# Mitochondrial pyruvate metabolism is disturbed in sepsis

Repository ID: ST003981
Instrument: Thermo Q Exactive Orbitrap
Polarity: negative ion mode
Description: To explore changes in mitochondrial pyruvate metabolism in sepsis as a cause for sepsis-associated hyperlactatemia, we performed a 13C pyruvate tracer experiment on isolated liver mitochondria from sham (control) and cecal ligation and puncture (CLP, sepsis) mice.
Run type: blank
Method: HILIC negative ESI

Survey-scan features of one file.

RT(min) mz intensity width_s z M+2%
27.44 316.167 2.0e6 14 - -
27.44 437.265 1.9e6 70 - -
27.44 444.307 1.7e6 19 - -
27.44 493.292 1.4e6 25 - -
27.44 507.344 1.3e6 16 - -
27.45 276.159 2.4e6 20 - -
27.45 269.186 2.1e6 17 - -
27.46 170.119 8.1e6 19 - -
27.46 153.056 2.2e6 17 - -
27.46 363.283 1.4e6 11 - -
27.47 314.196 7.7e6 19 1 -
27.47 297.189 2.4e6 21 - -
27.47 420.322 1.4e6 17 - -
27.47 426.296 1.3e6 13 - -
27.47 364.247 1.3e6 39 - -
27.48 250.144 1.2e7 16 1 -
27.48 313.248 7.1e6 12 1 -
27.48 362.279 6.0e6 12 - -
27.48 425.337 3.3e6 13 - -
27.48 401.264 2.3e6 14 - -
27.48 361.248 2.1e6 13 - -
27.48 292.154 1.7e6 15 - -
27.48 113.061 1.5e6 17 - -
27.48 411.249 1.4e6 127 - -
27.48 383.326 1.3e6 9 - -
27.48 292.227 1.3e6 19 - -
27.49 454.372 8.0e6 24 - -
27.49 331.237 4.2e6 13 1 -
27.49 314.232 3.5e6 17 - -
27.49 396.238 1.9e6 123 - -
27.49 394.332 1.8e6 12 - -
27.49 391.222 1.3e6 30 - -
27.49 240.124 1.3e6 93 - -
27.49 285.206 1.2e6 22 - -
27.49 307.238 1.2e6 15 - -
27.50 296.185 1.2e7 25 - -
27.50 254.212 8.5e6 13 1 -
27.50 455.312 1.9e6 22 - -
27.50 265.147 1.4e6 10 - -
27.50 265.199 1.2e6 27 - -
27.50 467.349 1.2e6 15 - -
27.50 383.290 1.1e6 42 - -
27.51 328.248 4.6e6 21 - -
27.51 172.098 4.0e6 33 - -
27.51 197.118 2.6e6 21 - -
27.51 389.256 1.3e6 34 - -
27.51 293.186 1.3e6 50 - -
27.52 366.227 3.5e6 174 - -
27.52 334.201 2.5e6 51 - -
27.52 113.024 2.5e6 11 - -
27.52 373.269 2.3e6 17 - -
27.52 288.225 1.6e6 15 - -
27.52 429.324 1.4e6 45 - -
27.52 452.284 1.3e6 14 - -
27.52 251.165 1.2e6 13 - -
27.52 455.375 1.1e6 18 - -
27.52 481.292 1.1e6 26 - -
27.53 410.254 2.6e6 99 - -
27.53 181.123 1.7e6 28 - -
27.54 237.116 5.4e6 11 - -
27.54 194.126 1.9e6 13 - -
27.55 297.217 7.0e6 16 - -
27.55 451.281 3.8e6 25 - -
27.55 243.196 3.3e6 11 - -
27.55 206.155 3.2e6 14 - -
27.55 215.165 1.6e6 12 - -
27.56 536.407 1.3e6 9 - -
27.57 193.123 1.4e7 14 - -
27.57 287.222 9.6e6 14 - -
27.57 372.249 1.5e6 11 - -
27.57 346.233 1.5e6 13 - -
27.58 309.253 1.9e7 13 1 -
27.58 343.258 1.0e7 17 1 -
27.58 341.243 1.0e7 16 - -
27.58 397.270 4.6e6 71 - -
27.58 321.253 3.0e6 14 - -
27.60 294.206 1.0e7 15 1 -
27.60 345.229 7.4e6 12 - -
27.60 347.226 2.4e6 13 - -
27.61 362.243 2.2e6 13 - -
27.61 248.201 2.0e6 22 - -
27.61 664.490 1.3e6 13 - -
27.62 348.216 1.1e7 13 1 -
27.62 371.281 2.5e6 13 - -
27.63 316.248 6.2e6 15 1 -
27.63 298.220 1.2e6 15 - -
27.64 357.310 3.6e6 16 - -
27.64 593.473 3.2e6 10 - -
27.64 265.180 2.0e6 17 - -
27.64 332.185 2.0e6 23 - -
27.64 563.407 1.7e6 10 - -
27.65 279.207 3.2e6 21 - -
27.65 282.198 1.9e6 18 - -
27.65 199.145 1.6e6 23 - -
27.65 293.222 1.2e6 18 - -
27.65 349.284 1.1e6 12 - -
27.66 382.277 9.1e6 11 - -
27.66 365.279 4.8e6 25 1 -
27.66 636.568 4.1e6 10 1 -
27.66 380.243 2.1e6 82 - -
27.66 242.212 1.7e6 12 - -
27.66 326.295 1.6e6 14 - -
27.66 526.338 1.2e6 9 - -
27.66 341.177 1.2e6 15 - -
27.66 282.198 1.9e6 15 - -
27.66 648.496 1.9e6 12 1 -
27.66 564.439 1.8e6 10 - -
27.66 282.200 1.4e6 11 - -
27.67 592.470 8.3e6 10 - -
27.67 642.298 1.3e6 13 - -
27.68 310.212 1.8e6 11 - -
27.68 580.514 1.3e6 9 - -
27.69 587.404 1.5e6 8 - -
27.69 497.395 1.3e6 22 - -
27.70 437.338 1.2e7 15 1 -
27.70 253.180 1.5e6 19 - -
27.71 394.259 1.0e7 16 1 -
27.71 565.423 7.1e6 11 1 -
27.71 353.198 4.0e6 13 - -
27.71 579.511 2.9e6 12 - -
27.71 408.308 2.8e6 17 - -
27.71 256.191 2.0e6 19 - -
27.71 653.620 1.2e6 9 - -
27.72 684.345 4.7e6 16 - -
27.72 622.516 2.2e6 14 1 -
27.72 614.482 1.4e6 14 - -
27.73 364.208 3.2e6 14 - -
27.73 307.201 2.5e6 13 - -
27.73 113.024 2.3e6 9 - -
27.73 621.449 1.9e6 10 - -
27.73 253.199 1.2e6 14 - -
27.74 272.222 7.3e6 15 - -
27.74 666.615 3.0e6 15 1 -
27.74 567.438 1.9e6 13 - -
27.74 345.237 1.8e6 19 - -
27.74 277.191 1.7e6 23 - -
27.74 326.315 1.4e6 6 - -
27.75 421.269 3.8e6 22 - -
27.75 685.347 2.0e6 15 - -
27.75 256.166 1.6e6 22 - -
27.75 386.326 1.2e6 25 - -
27.77 73.030 6.5e6 4 - -
27.78 338.232 2.2e7 15 1 -
27.78 192.139 9.6e6 17 1 -
27.78 252.196 8.3e6 18 - -
27.78 313.220 7.8e6 18 - -
27.78 226.181 3.0e6 15 - -
27.78 123.045 1.4e6 180 - -
27.79 482.396 2.3e6 15 - -
27.79 239.165 1.9e6 13 - -
27.79 382.306 1.7e6 12 - -
27.80 451.353 1.7e6 30 - -
27.80 273.226 1.2e6 16 - -
27.81 337.248 8.5e6 19 1 -
27.81 359.261 1.6e6 13 - -
27.82 172.134 6.2e6 13 - -
27.82 294.217 3.9e6 13 - -
27.83 481.347 1.8e6 35 - -
27.83 272.186 1.6e6 21 - -
27.84 377.274 2.6e6 22 - -
27.84 532.376 2.0e6 11 - -
27.85 277.143 3.3e6 17 - -
27.85 285.217 2.6e6 18 - -
27.85 395.363 2.4e6 21 - -
27.85 455.384 2.2e6 19 - -
27.85 427.353 1.3e6 47 - -
27.86 401.328 3.4e6 26 - -
27.86 408.238 1.9e6 26 - -
27.86 248.079 1.4e6 16 - -
27.87 256.227 4.5e6 26 1 -
27.87 811.479 1.1e6 7 - -
27.88 375.277 8.6e6 21 1 -
27.88 288.217 4.0e6 17 - -
27.88 274.144 1.7e6 17 - -
27.89 385.305 4.2e6 30 1 -
27.89 257.165 1.8e6 15 - -
27.89 583.433 1.4e6 23 - -
27.90 367.248 1.3e6 11 - -
27.91 427.317 4.0e6 27 1 -
27.92 171.139 1.6e7 18 1 -
27.92 437.301 5.1e6 59 - -
27.92 295.238 3.1e6 26 - -
27.92 366.263 2.7e6 14 - -
27.92 311.221 1.9e6 17 - -
27.92 213.197 1.6e6 18 - -
27.92 400.319 1.1e6 11 - -
27.92 374.264 1.1e6 18 - -
27.93 198.113 1.6e6 47 - -
27.93 184.984 1.3e6 9 - -
27.93 100.077 1.2e6 24 - -
27.93 325.237 1.2e6 14 - -
27.94 395.290 9.4e6 43 1 -
27.94 335.269 4.0e6 40 - -
27.95 302.232 3.7e6 13 - -
27.96 113.024 2.3e6 7 - -
27.96 315.264 1.7e6 25 - -
27.96 413.337 1.6e6 21 - -
27.96 438.305 1.5e6 55 - -
27.96 295.246 1.4e6 11 - -
27.97 308.222 1.5e7 16 1 -
27.97 428.312 3.5e6 15 1 -
27.97 249.152 1.4e6 19 - -
27.97 389.256 1.3e6 26 - -
27.97 336.272 1.2e6 18 - -
27.97 355.222 1.1e6 15 - -
27.98 343.258 2.1e7 12 1 -
27.98 283.238 9.8e6 13 1 -
27.98 445.199 2.7e6 13 - -
27.99 294.242 6.9e6 13 - -
27.99 498.354 3.3e6 12 1 -
27.99 329.243 3.0e6 22 - -
27.99 392.363 1.2e6 11 - -
28.00 340.303 2.3e6 19 - -
28.01 481.328 4.7e6 37 - -
28.02 478.328 1.3e6 11 - -
28.03 339.300 1.0e7 22 - -
28.03 483.307 2.3e6 14 - -
28.04 396.274 8.6e6 26 - -
28.04 383.254 7.1e6 15 - -
28.04 313.237 4.0e6 18 - -
28.04 469.364 1.5e6 30 - -
28.04 360.237 5.7e6 19 1 -
28.04 315.170 2.4e6 13 - -
28.04 369.311 2.4e6 13 - -
28.05 358.241 4.1e6 12 - -
28.05 286.209 2.8e6 13 - -
28.05 354.282 1.4e6 27 - -
28.05 194.155 1.4e6 23 - -
28.06 268.155 2.3e6 13 - -
28.06 401.280 1.9e6 24 1 -
28.06 384.257 1.7e6 14 - -
28.07 323.232 1.3e7 13 1 -
28.07 383.326 5.2e6 13 1 -
28.07 356.242 3.6e6 28 - -
28.07 379.259 3.0e6 55 - -
28.07 281.142 3.0e6 11 - -
28.07 244.191 2.5e6 11 - -
28.07 169.087 1.7e6 18 - -
28.07 368.290 1.4e6 19 - -
28.07 343.222 1.4e6 13 - -
28.07 195.139 1.3e6 30 - -
28.08 309.206 2.2e7 11 1 -
28.08 357.237 1.9e7 14 - -
28.08 285.206 1.6e7 11 - -
28.08 320.221 8.8e6 32 - -
28.08 353.279 7.1e6 26 - -
28.08 479.312 5.4e6 18 1 -
28.08 356.279 2.2e6 13 - -
28.08 397.278 2.1e6 22 - -
28.08 260.165 1.5e6 14 - -
28.08 482.331 1.2e6 43 - -
28.08 437.107 1.2e6 19 - -
28.08 397.225 1.1e6 11 - -
28.09 359.253 5.7e6 17 - -
28.09 400.269 3.1e6 28 - -
28.09 383.290 2.6e6 31 - -
28.10 263.212 9.0e6 13 1 -
28.10 262.180 6.1e6 18 - -
28.10 325.212 5.4e6 14 - -
28.10 229.180 4.0e6 12 - -
28.10 385.233 2.7e6 11 - -
28.10 583.433 1.4e6 9 - -
28.10 508.375 1.4e6 21 - -
28.10 367.295 1.1e6 33 - -
28.11 414.369 3.8e6 15 1 -
28.11 585.449 1.3e6 10 - -
28.12 284.213 2.3e6 4 - -
28.12 321.225 1.8e6 25 - -
28.12 493.291 1.3e6 22 - -
28.13 246.113 5.3e6 14 - -
28.13 439.317 3.6e6 17 1 -
28.13 349.219 1.3e6 34 - -
28.13 415.280 1.2e6 85 - -
28.13 344.233 1.2e6 4 - -
28.13 326.215 1.1e6 10 - -
28.13 220.134 1.1e6 10 - -
28.14 412.317 4.4e6 13 1 -
28.15 692.558 1.4e6 11 - -
28.15 282.198 1.3e6 17 - -
28.16 328.248 8.3e6 33 - -
28.16 284.214 2.9e6 3 - -
28.17 328.211 1.0e7 14 - -
28.17 249.149 9.7e6 13 - -
28.17 300.236 5.2e6 13 - -
28.17 565.423 1.8e6 10 - -
28.17 253.180 1.3e6 16 - -
28.18 140.108 2.5e6 21 - -
28.18 335.209 2.5e6 14 - -
28.18 268.227 2.0e6 21 - -
28.18 317.199 1.8e6 13 - -
28.19 368.243 8.3e6 76 - -
28.19 437.338 2.4e6 20 - -
28.19 344.234 2.0e6 14 - -
28.19 403.244 1.3e6 12 - -
28.19 263.184 1.2e6 12 - -
28.20 139.076 1.3e7 13 1 -
28.20 456.307 3.3e6 12 - -
28.20 329.251 1.8e6 15 - -
28.20 250.152 1.6e6 13 - -
28.21 330.227 1.6e7 19 1 -
28.21 328.222 1.8e6 19 - -
28.21 329.215 1.8e6 14 - -
28.21 424.269 1.2e6 40 - -
28.21 251.131 1.2e6 9 - -
28.22 318.182 8.2e6 18 - -
28.22 567.438 2.8e6 12 1 -
28.22 509.360 2.4e6 19 - -
28.22 126.092 2.4e6 15 - -
28.22 369.246 1.7e6 77 - -
28.22 258.197 1.7e6 14 - -
28.22 420.238 1.5e6 12 - -
28.22 531.380 1.4e6 8 - -
28.22 156.139 1.2e6 19 - -
28.22 694.574 1.2e6 8 - -
28.22 366.283 1.2e6 13 - -
28.23 343.230 1.6e7 16 - -
28.23 142.095 3.9e6 28 - -
28.23 320.180 2.7e6 17 - -
28.23 315.227 1.8e6 17 - -
28.24 449.338 1.4e6 45 - -
28.24 372.274 1.2e6 27 - -
28.25 249.168 9.3e6 13 - -
28.25 692.521 2.4e6 9 1 -
28.25 510.464 2.3e6 13 - -
28.25 282.200 1.5e6 11 - -
28.25 319.186 1.4e6 16 - -
28.27 253.163 1.4e6 15 - -
28.27 208.170 1.3e6 9 - -
28.27 403.259 1.2e6 76 - -
28.28 320.198 1.1e7 21 1 31
28.28 372.238 3.0e6 26 - -
28.28 694.537 2.6e6 10 1 -
28.28 595.470 2.3e6 10 - -
28.28 593.454 2.1e6 11 - -
28.28 280.210 2.0e6 13 - -
28.28 355.193 1.2e6 21 - -
28.28 569.454 1.1e6 9 - -
28.29 405.259 2.4e6 38 - -
28.29 265.180 1.7e6 18 - -
28.30 305.222 1.1e6 8 - -
28.31 811.443 1.2e6 9 - -
28.33 252.160 9.1e6 14 - -
28.33 182.118 2.4e6 38 - -
28.34 279.207 9.9e6 14 - -
28.34 422.301 2.8e6 18 - -
28.34 528.354 1.7e6 12 - -
28.34 405.238 1.4e6 62 - -
28.34 255.196 1.4e6 18 - -
28.35 310.237 1.7e7 13 1 -
28.35 427.281 9.0e6 19 1 -
28.35 183.139 5.6e6 23 - -
28.35 257.212 5.4e6 14 1 -
28.35 323.196 4.0e6 11 - -
28.35 263.164 2.9e6 13 - -
28.35 165.128 1.5e6 10 - -
28.36 264.196 1.6e7 14 1 -
28.36 143.108 6.6e6 14 - -
28.36 484.412 2.8e6 12 1 -
28.36 511.375 2.8e6 17 - -
28.36 325.167 2.2e6 11 - -
28.37 296.222 7.0e6 20 1 -
28.37 419.104 5.8e6 38 1 16
28.37 313.077 4.7e6 11 - -
28.37 361.269 3.1e6 12 - -
28.37 491.312 1.5e6 52 - -
28.37 334.213 1.1e6 13 - -
28.38 269.211 9.6e6 13 1 -
28.38 463.317 8.5e6 15 1 -
28.38 294.206 6.1e6 14 - -
28.38 359.082 4.2e6 38 - -
28.38 595.433 1.3e6 11 - -
28.39 251.152 6.8e6 12 - -
28.39 656.558 2.5e6 11 1 -
28.39 287.233 1.9e6 13 - -
28.39 184.134 1.6e6 34 - -
28.39 180.103 1.4e6 24 - -
28.40 372.257 4.4e6 15 - -
28.40 283.190 1.1e6 21 - -
28.41 125.097 2.6e6 26 - -
28.41 654.543 1.8e6 7 - -
28.41 436.289 1.3e6 61 - -
28.41 469.328 3.9e6 14 - -
28.41 361.079 1.1e6 36 - -
28.42 186.158 2.6e6 15 - -
28.42 195.139 1.9e6 12 - -
28.42 267.196 1.4e6 34 - -
28.42 314.244 1.1e6 17 - -
28.43 318.206 2.5e6 14 - -
28.43 374.264 2.3e6 18 - -
28.44 371.254 2.2e7 22 - -
28.44 358.258 1.7e7 19 1 -
28.44 314.232 4.2e6 15 - -
28.44 597.449 2.1e6 11 - -
28.44 369.263 2.0e6 13 - -
28.44 392.243 1.5e6 104 - -
28.44 369.194 1.4e6 9 - -
28.45 185.154 2.1e7 15 - -
28.45 202.108 1.7e6 19 - -
28.45 155.002 1.7e6 56 - -
28.45 108.996 1.2e6 14 - -
